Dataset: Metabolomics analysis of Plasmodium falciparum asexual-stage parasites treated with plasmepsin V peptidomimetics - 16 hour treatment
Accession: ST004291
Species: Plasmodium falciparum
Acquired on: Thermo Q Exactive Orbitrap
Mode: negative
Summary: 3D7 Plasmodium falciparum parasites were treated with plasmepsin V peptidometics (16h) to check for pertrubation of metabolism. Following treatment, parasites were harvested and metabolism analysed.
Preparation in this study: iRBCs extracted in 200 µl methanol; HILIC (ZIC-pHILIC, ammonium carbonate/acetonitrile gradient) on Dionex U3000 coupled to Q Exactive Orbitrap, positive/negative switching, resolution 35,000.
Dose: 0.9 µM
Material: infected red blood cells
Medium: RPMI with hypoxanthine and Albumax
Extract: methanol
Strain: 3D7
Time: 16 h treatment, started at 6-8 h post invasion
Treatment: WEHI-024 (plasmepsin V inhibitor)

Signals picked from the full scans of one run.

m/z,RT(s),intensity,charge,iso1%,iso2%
630.179,641,4.9e4,-,-,-
699.482,641,4.7e4,-,-,-
489.419,641,4.6e4,-,-,-
427.130,641,4.6e4,-,-,-
146.046,642,1.7e5,-,-,-
512.473,642,8.3e4,-,-,-
354.171,642,6.4e4,-,-,-
466.935,642,6.2e4,-,-,-
700.848,642,5.3e4,-,-,-
641.175,643,6.8e4,-,-,-
144.030,643,6.3e4,-,-,-
773.830,643,5.2e4,-,-,-
230.936,644,6.1e4,-,-,-
136.041,644,5.8e4,-,-,-
652.787,645,1.4e5,-,-,-
190.944,645,5.1e4,-,-,-
116.072,646,1.4e5,-,-,-
229.935,646,8.4e4,-,-,-
102.990,646,6.1e4,-,-,-
623.913,646,5.4e4,-,-,-
207.954,646,4.7e4,-,-,-
636.354,646,4.7e4,-,-,-
247.166,646,4.6e4,-,-,-
272.922,647,2.6e5,-,-,-
411.983,647,6.3e4,-,-,-
761.482,647,5.6e4,1,53,-
185.971,647,4.7e4,-,-,-
228.956,648,7.3e4,-,-,-
487.973,649,7.9e4,-,-,-
709.335,649,5.4e4,-,-,-
346.011,649,4.7e4,-,-,-
283.164,650,1.8e5,-,-,-
119.035,650,9.8e4,-,-,-
444.420,650,9.4e4,-,-,-
659.910,650,8.0e4,-,-,-
447.981,650,7.8e4,-,-,-
689.337,650,5.7e4,-,-,-
424.424,650,4.6e4,-,-,-
382.173,650,1.3e5,-,-,-
553.945,650,1.2e5,-,-,-
593.937,650,8.8e4,-,-,-
603.371,650,4.9e4,-,-,-
758.755,651,9.1e4,-,-,-
391.438,651,7.5e4,-,-,-
305.082,651,6.9e4,-,-,-
931.694,651,6.1e4,-,-,-
656.353,651,4.9e4,-,-,-
742.318,651,4.9e4,-,-,-
215.065,652,9.4e4,-,-,-
719.263,653,4.6e4,-,-,-
146.966,654,2.2e5,-,-,-
288.157,654,1.8e5,1,17,-
473.860,654,5.5e4,-,-,-
368.885,654,5.1e4,-,-,-
590.815,655,1.1e5,-,-,-
431.868,655,8.8e4,-,-,-
245.114,655,6.6e4,-,-,-
762.317,655,4.7e4,-,-,-
356.904,656,1.3e5,-,-,-
440.887,656,1.2e5,-,-,-
176.002,656,1.1e5,-,-,-
101.981,656,8.6e4,-,-,-
537.833,656,4.9e4,-,-,-
526.830,657,7.4e4,-,-,-
696.780,657,6.9e4,-,-,-
145.971,657,6.4e4,-,-,-
864.723,657,5.8e4,-,-,-
557.843,657,4.7e4,-,-,-
559.815,658,1.9e5,1,17,-
665.780,658,1.7e5,-,-,-
1014.675,658,1.5e5,1,20,-
632.795,658,1.3e5,-,-,-
621.817,658,6.8e4,-,-,-
897.707,658,5.7e4,-,-,-
441.864,658,5.3e4,-,-,-
685.779,659,1.6e5,-,-,-
908.711,659,1.6e5,-,-,-
389.877,659,1.4e5,-,-,-
771.745,659,1.1e5,-,-,-
802.746,659,1.0e5,-,-,-
568.834,659,8.7e4,-,-,-
1098.656,659,8.0e4,-,-,-
844.729,659,6.4e4,-,-,-
246.942,659,5.9e4,-,-,-
303.909,659,4.8e4,-,-,-
579.812,660,1.9e5,1,16,-
1036.656,660,1.6e5,-,-,-
738.760,660,1.1e5,-,-,-
791.744,660,1.1e5,-,-,-
654.789,660,9.2e4,-,-,-
613.801,660,8.7e4,-,-,-
601.806,660,6.0e4,-,-,-
613.300,660,4.6e4,-,-,-
116.929,661,2.2e5,-,-,-
877.709,661,5.9e4,-,-,-
610.826,661,5.7e4,-,-,-
314.900,662,1.2e5,-,-,-
401.370,662,1.0e5,-,-,-
368.384,662,9.7e4,-,-,-
453.850,662,9.6e4,-,-,-
295.907,662,8.8e4,-,-,-
462.869,663,1.0e5,-,-,-
169.098,663,9.6e4,-,-,-
336.898,663,8.5e4,-,-,-
526.837,663,7.3e4,-,-,-
295.406,663,6.3e4,-,-,-
970.687,664,6.9e4,-,-,-
784.152,664,5.4e4,-,-,-
495.841,664,5.1e4,-,-,-
437.168,668,5.5e4,-,-,-
171.066,668,5.3e4,-,-,-
268.924,669,2.8e5,-,-,-
400.417,669,5.9e4,-,-,-
505.929,670,1.1e5,-,-,-
399.965,670,5.0e4,-,-,-
319.077,671,1.2e5,-,-,-
611.894,671,5.0e4,-,-,-
465.937,672,1.1e5,-,-,-
571.902,672,1.0e5,-,-,-
170.997,672,8.4e4,-,-,-
363.120,672,7.8e4,1,30,-
677.867,672,5.3e4,-,-,-
577.328,673,1.0e5,1,31,-
698.315,673,4.6e4,-,-,-
311.169,674,9.0e4,-,-,-
476.986,674,7.6e4,-,-,-
438.927,676,8.8e4,2,40,-
542.957,677,1.0e5,1,21,-
436.993,677,9.8e4,-,-,-
371.022,677,8.0e4,1,29,-
225.065,678,2.6e5,-,-,-
385.945,678,1.4e5,-,-,-
265.057,678,1.0e5,-,-,-
471.913,678,8.9e4,2,29,-
648.923,678,6.0e4,-,-,-
378.886,679,2.4e5,-,-,-
204.087,679,2.0e5,-,-,-
331.029,679,1.0e5,-,-,-
157.026,679,5.4e4,-,-,-
232.083,680,2.3e5,1,11,-
365.949,680,1.1e5,-,-,-
524.897,680,5.6e4,-,-,-
185.093,680,9.9e4,-,-,-
418.931,681,1.4e5,-,-,-
249.055,681,5.8e4,-,-,-
423.152,681,5.7e4,-,-,-
122.976,682,5.9e4,-,-,-
348.388,683,1.2e5,-,-,-
203.103,684,6.7e4,-,-,-
210.081,684,4.7e4,-,-,-
332.147,684,4.6e4,-,-,-
364.874,685,5.4e4,-,-,-
339.200,686,4.7e4,-,-,-
224.166,687,8.0e4,-,-,-
417.858,688,5.4e4,-,-,-
355.873,689,5.6e4,-,-,-
215.104,690,1.1e5,1,11,-
629.905,691,6.6e4,-,-,-
93.046,692,5.6e4,-,-,-
196.109,693,2.6e5,1,11,-
280.092,693,6.4e4,-,-,-
109.041,693,6.3e4,-,-,-
448.031,693,4.9e4,-,-,-
163.061,694,1.7e5,1,11,-
137.036,694,1.4e5,-,-,-
302.074,695,8.0e4,-,-,-
408.038,695,5.9e4,-,-,-
514.002,697,5.1e4,-,-,-
408.855,697,5.0e4,-,-,-
350.103,699,7.9e4,1,13,-
189.088,699,7.9e4,-,-,-
311.892,699,6.3e4,-,-,-
397.860,702,5.8e4,-,-,-
417.976,704,1.1e5,-,-,-
100.040,705,8.5e4,-,-,-
344.878,706,7.5e4,-,-,-
175.072,706,4.7e4,-,-,-
470.226,706,4.6e4,-,-,-
119.035,707,2.2e5,-,-,-
589.912,707,7.2e4,-,-,-
220.083,708,2.2e5,-,-,-
291.895,708,8.1e4,-,-,-
211.084,708,5.3e4,-,-,-
356.001,710,5.7e4,-,-,-
505.992,710,5.5e4,-,-,-
611.957,711,7.3e4,-,-,-
126.905,712,9.1e4,-,-,-
379.993,712,4.6e4,-,-,-
101.024,713,8.9e4,-,-,-
128.072,714,1.3e5,-,-,-
150.049,714,4.7e4,-,-,-
523.940,714,4.6e4,-,-,-
394.851,715,5.3e4,-,-,-
254.067,716,1.3e5,-,-,-
167.058,718,1.1e5,-,-,-
283.078,718,4.8e4,-,-,-
201.125,720,1.9e5,1,16,-
105.019,720,1.2e5,-,-,-
416.842,720,7.6e4,-,-,-
350.870,720,6.6e4,-,-,-
